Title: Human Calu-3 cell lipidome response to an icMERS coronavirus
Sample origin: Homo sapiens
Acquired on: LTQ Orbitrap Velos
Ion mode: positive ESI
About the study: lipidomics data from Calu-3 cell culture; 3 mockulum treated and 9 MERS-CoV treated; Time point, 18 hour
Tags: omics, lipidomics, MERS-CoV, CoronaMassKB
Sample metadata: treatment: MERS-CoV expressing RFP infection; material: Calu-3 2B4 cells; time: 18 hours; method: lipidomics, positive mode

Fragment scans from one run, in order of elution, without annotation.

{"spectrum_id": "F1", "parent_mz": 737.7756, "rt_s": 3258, "msms": [[350.312, 67], [351.292, 41], [368.440, 440], [369.430, 999], [370.425, 501], [376.289, 192], [377.282, 138], [597.581, 44], [679.550, 363], [695.571, 50], [719.672, 103]]}

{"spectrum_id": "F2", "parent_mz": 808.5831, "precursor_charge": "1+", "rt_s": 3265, "msms": [[184.024, 999], [624.625, 128], [625.606, 75], [628.696, 145], [646.717, 62], [747.611, 82], [748.606, 827], [749.597, 359]]}

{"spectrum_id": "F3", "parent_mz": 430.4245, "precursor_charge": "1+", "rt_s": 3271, "msms": [[98.984, 999], [208.953, 207], [210.951, 86], [311.294, 187], [342.019, 83], [343.014, 54], [360.030, 61], [361.027, 41]]}

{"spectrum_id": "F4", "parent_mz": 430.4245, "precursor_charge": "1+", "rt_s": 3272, "msms": [[125.034, 41], [134.996, 42], [208.986, 125], [211.069, 67], [311.312, 301], [318.915, 515], [319.966, 77], [320.940, 999], [331.313, 53], [341.029, 82], [342.080, 380], [343.052, 261], [359.995, 88], [385.390, 56], [395.366, 71], [412.484, 203], [413.396, 348], [421.157, 58]]}

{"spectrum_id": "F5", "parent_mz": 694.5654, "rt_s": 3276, "msms": [[184.073, 999], [185.077, 260], [186.078, 120], [694.565, 48]]}

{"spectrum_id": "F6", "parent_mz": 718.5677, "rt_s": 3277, "msms": [[184.073, 999], [185.077, 137], [718.568, 115]]}

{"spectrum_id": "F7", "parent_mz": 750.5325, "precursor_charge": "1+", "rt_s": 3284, "msms": [[266.263, 40], [364.301, 781], [365.289, 999], [366.262, 468], [385.302, 203], [386.288, 386], [387.290, 258], [731.606, 77], [732.592, 300]]}

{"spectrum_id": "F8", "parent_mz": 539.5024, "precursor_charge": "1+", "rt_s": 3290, "msms": [[521.517, 999], [522.607, 45]]}

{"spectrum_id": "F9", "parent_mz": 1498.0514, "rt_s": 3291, "msms": [[544.851, 55], [557.499, 61], [655.781, 62], [669.629, 98], [716.743, 62], [732.765, 364], [738.646, 211], [740.883, 69], [748.573, 60], [760.976, 79], [766.794, 999], [781.818, 75], [782.771, 285], [792.678, 296], [793.641, 82], [795.463, 63], [798.650, 50], [806.885, 124], [828.802, 81], [856.740, 69], [890.670, 106], [897.570, 72], [949.798, 91], [976.881, 115]]}

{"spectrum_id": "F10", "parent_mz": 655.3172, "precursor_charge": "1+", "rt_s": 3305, "msms": [[263.175, 65], [281.173, 706], [339.943, 234], [509.534, 266], [531.457, 114], [599.347, 49], [636.850, 110], [638.175, 999]]}

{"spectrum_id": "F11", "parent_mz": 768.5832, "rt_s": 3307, "msms": [[184.028, 999], [185.011, 199], [186.019, 50], [527.440, 72], [585.576, 74], [627.647, 77], [709.549, 444]]}

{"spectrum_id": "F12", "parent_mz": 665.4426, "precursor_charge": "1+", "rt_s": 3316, "msms": [[310.345, 71], [371.222, 54], [421.322, 49], [427.919, 49], [466.528, 40], [535.567, 78], [553.547, 50], [581.634, 54], [585.630, 52], [591.656, 91], [603.724, 43], [605.668, 153], [607.792, 252], [608.855, 96], [609.608, 999], [628.786, 49], [629.621, 87], [630.666, 193], [637.524, 106], [646.974, 130], [647.627, 983], [648.654, 239]]}

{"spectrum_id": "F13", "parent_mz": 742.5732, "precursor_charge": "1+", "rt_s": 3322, "msms": [[183.984, 999], [502.351, 75], [601.549, 107], [682.529, 153], [683.527, 72]]}

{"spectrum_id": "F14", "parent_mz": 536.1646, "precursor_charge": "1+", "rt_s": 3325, "msms": [[147.066, 149], [149.045, 466], [167.055, 52], [221.084, 134], [223.064, 103], [281.051, 999], [299.062, 689], [326.966, 129], [341.018, 154], [344.977, 155], [359.029, 104], [415.037, 511]]}

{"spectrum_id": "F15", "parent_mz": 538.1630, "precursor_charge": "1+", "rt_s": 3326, "msms": [[147.066, 228], [149.045, 732], [150.044, 81], [151.042, 186], [167.055, 81], [221.084, 130], [222.085, 41], [223.067, 107], [225.059, 71], [239.095, 40], [281.051, 799], [282.052, 377], [283.048, 999], [299.062, 551], [300.062, 272], [301.059, 684], [326.965, 65], [327.965, 44], [328.964, 147], [341.018, 77], [342.019, 51], [343.015, 212], [344.976, 86], [345.976, 51], [346.974, 196], [359.029, 59], [361.026, 132], [415.037, 122], [416.037, 156], [417.035, 910], [505.108, 56]]}

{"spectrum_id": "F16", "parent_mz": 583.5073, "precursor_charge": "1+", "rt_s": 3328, "msms": [[135.117, 41], [201.145, 61], [203.233, 77], [267.264, 55], [269.232, 199], [271.320, 51], [279.273, 999], [285.281, 181], [287.283, 64], [491.529, 158], [509.521, 82], [527.433, 300], [565.583, 347]]}

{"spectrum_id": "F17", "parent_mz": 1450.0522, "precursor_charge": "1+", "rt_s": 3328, "msms": [[361.301, 141], [362.327, 82], [364.338, 363], [365.402, 196], [583.579, 78], [584.617, 120], [690.662, 69], [706.744, 44], [707.622, 90], [716.606, 232], [718.701, 94], [724.548, 866], [725.607, 999], [726.679, 488], [730.682, 41], [732.638, 48], [734.757, 253], [760.812, 110], [946.937, 60], [947.801, 275], [948.887, 140]]}

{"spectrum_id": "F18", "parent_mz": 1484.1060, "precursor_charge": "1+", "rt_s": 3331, "msms": [[626.278, 116], [692.758, 130], [716.664, 671], [717.762, 100], [718.708, 999], [723.782, 240], [730.890, 233], [734.754, 122], [735.647, 59], [740.693, 195], [742.774, 538], [756.732, 231], [763.599, 78], [766.608, 647], [768.724, 935], [780.803, 164], [792.858, 198], [794.504, 41], [806.802, 115], [899.707, 123], [925.415, 135], [1141.710, 100], [1466.254, 115]]}

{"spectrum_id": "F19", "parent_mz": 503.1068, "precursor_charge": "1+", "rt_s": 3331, "msms": [[147.066, 318], [149.045, 999], [167.055, 128], [221.084, 220], [239.095, 68], [281.051, 809], [299.062, 539], [324.986, 44], [326.966, 307], [341.018, 103], [344.976, 395], [359.028, 82], [415.037, 50]]}

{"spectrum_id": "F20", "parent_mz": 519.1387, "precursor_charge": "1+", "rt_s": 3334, "msms": [[147.066, 235], [149.045, 666], [167.056, 70], [207.031, 45], [221.084, 168], [223.064, 63], [225.043, 55], [239.094, 43], [281.051, 999], [299.062, 688], [326.966, 195], [341.018, 104], [344.976, 326], [359.030, 74], [415.035, 69]]}

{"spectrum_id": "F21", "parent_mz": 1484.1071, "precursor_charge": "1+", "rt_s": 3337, "msms": [[667.798, 141], [717.771, 43], [718.769, 678], [720.975, 42], [726.576, 104], [732.998, 165], [742.769, 219], [744.800, 551], [768.743, 999], [782.772, 392], [793.699, 67], [794.986, 96], [803.696, 75], [928.018, 48], [1427.208, 80]]}

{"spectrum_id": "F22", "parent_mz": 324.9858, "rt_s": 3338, "msms": [[309.961, 6], [324.986, 999]]}

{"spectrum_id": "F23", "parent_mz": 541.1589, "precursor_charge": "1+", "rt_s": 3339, "msms": [[147.066, 178], [149.045, 643], [149.063, 169], [150.044, 250], [151.041, 549], [223.081, 143], [224.072, 81], [225.063, 81], [281.053, 137], [282.051, 350], [283.048, 866], [284.049, 999], [285.046, 497], [286.046, 234], [299.062, 125], [300.062, 247], [301.059, 599], [302.060, 608], [303.057, 343], [304.058, 209], [328.963, 124], [329.963, 158], [344.013, 154], [345.013, 128], [346.007, 81], [347.972, 168], [348.972, 135], [349.973, 129], [362.026, 113], [363.023, 78], [364.024, 100], [417.030, 66], [418.035, 321], [419.033, 425], [420.033, 814], [508.107, 112]]}

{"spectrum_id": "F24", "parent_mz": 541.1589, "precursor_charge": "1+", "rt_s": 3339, "msms": [[283.009, 51], [284.022, 60], [508.129, 309], [524.132, 999]]}

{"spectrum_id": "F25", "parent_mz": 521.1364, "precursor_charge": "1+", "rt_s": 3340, "msms": [[281.020, 192], [281.994, 101], [283.014, 221], [299.035, 66], [449.470, 71], [505.091, 999]]}

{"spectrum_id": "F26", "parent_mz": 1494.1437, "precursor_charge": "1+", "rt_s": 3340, "msms": [[734.617, 908], [735.643, 501], [748.626, 144], [749.709, 81], [760.643, 999], [761.631, 519], [774.631, 178], [775.638, 88], [917.670, 52], [943.678, 57], [1436.124, 63]]}

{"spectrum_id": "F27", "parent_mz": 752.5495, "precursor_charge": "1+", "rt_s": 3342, "msms": [[361.338, 64], [362.263, 127], [363.340, 93], [364.261, 744], [365.263, 999], [366.262, 485], [387.283, 222], [388.282, 433], [389.305, 355], [390.293, 358], [391.271, 550], [392.271, 325], [733.601, 84], [734.598, 528]]}

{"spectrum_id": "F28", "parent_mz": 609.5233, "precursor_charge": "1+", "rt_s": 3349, "msms": [[189.177, 45], [201.148, 48], [213.096, 58], [261.322, 46], [267.246, 46], [269.171, 111], [277.256, 55], [279.277, 999], [285.182, 83], [293.208, 50], [305.292, 338], [311.316, 74], [355.057, 276], [517.536, 97], [535.554, 50], [573.658, 55], [591.617, 502], [592.540, 76]]}

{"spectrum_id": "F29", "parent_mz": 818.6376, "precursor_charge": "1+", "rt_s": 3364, "msms": [[184.002, 557], [309.386, 44], [633.685, 142], [677.601, 60], [758.631, 45], [759.594, 274], [760.669, 999]]}

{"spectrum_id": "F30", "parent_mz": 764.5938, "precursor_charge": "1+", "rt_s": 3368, "msms": [[146.982, 52], [184.073, 999], [185.077, 368], [186.077, 409], [187.081, 83], [705.483, 50]]}

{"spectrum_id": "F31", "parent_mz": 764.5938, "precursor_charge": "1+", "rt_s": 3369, "msms": [[183.968, 999], [184.964, 432], [185.985, 420], [186.968, 103], [609.653, 61], [623.653, 53], [705.529, 257]]}

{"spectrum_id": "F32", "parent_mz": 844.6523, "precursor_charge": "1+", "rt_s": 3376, "msms": [[183.984, 78], [484.342, 40], [588.453, 44], [659.612, 363], [690.689, 47], [703.656, 106], [762.633, 95], [782.073, 42], [784.650, 103], [785.587, 958], [786.653, 999], [826.673, 56]]}

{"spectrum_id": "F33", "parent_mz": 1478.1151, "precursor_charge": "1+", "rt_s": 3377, "msms": [[692.633, 60], [717.845, 53], [718.651, 999], [732.643, 113], [744.743, 58], [760.613, 659], [761.505, 74], [774.620, 70], [901.751, 42], [943.723, 73], [1419.253, 44]]}

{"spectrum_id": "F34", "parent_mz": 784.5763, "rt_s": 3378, "msms": [[146.982, 999], [147.985, 75], [184.073, 322], [577.519, 59], [578.522, 297], [579.526, 195], [599.500, 65], [600.504, 350], [601.507, 273], [724.497, 63], [725.501, 68]]}

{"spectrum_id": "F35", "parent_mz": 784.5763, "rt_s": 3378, "msms": [[183.982, 51], [600.554, 144], [601.562, 80], [723.612, 93], [724.576, 999], [725.511, 531]]}

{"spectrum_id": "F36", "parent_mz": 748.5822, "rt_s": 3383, "msms": [[184.030, 999], [364.298, 263], [385.306, 126], [607.744, 42], [705.620, 108], [730.620, 48]]}

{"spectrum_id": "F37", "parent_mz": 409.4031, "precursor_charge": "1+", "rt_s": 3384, "msms": [[317.349, 47], [335.342, 118], [337.370, 51], [355.371, 999]]}

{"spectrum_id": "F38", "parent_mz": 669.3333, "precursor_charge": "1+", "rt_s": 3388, "msms": [[277.289, 92], [295.315, 899], [340.072, 306], [652.256, 999]]}

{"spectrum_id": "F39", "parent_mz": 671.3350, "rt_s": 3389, "msms": [[277.332, 62], [295.204, 530], [296.236, 235], [297.275, 297], [340.087, 91], [340.985, 48], [342.045, 172], [652.770, 55], [653.687, 291], [654.409, 999]]}

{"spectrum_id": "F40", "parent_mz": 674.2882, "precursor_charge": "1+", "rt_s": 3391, "msms": [[121.101, 10], [135.116, 9], [266.286, 16], [311.258, 213], [339.324, 25], [362.821, 9], [364.261, 36], [437.242, 10], [596.684, 9], [665.572, 11], [674.289, 999]]}
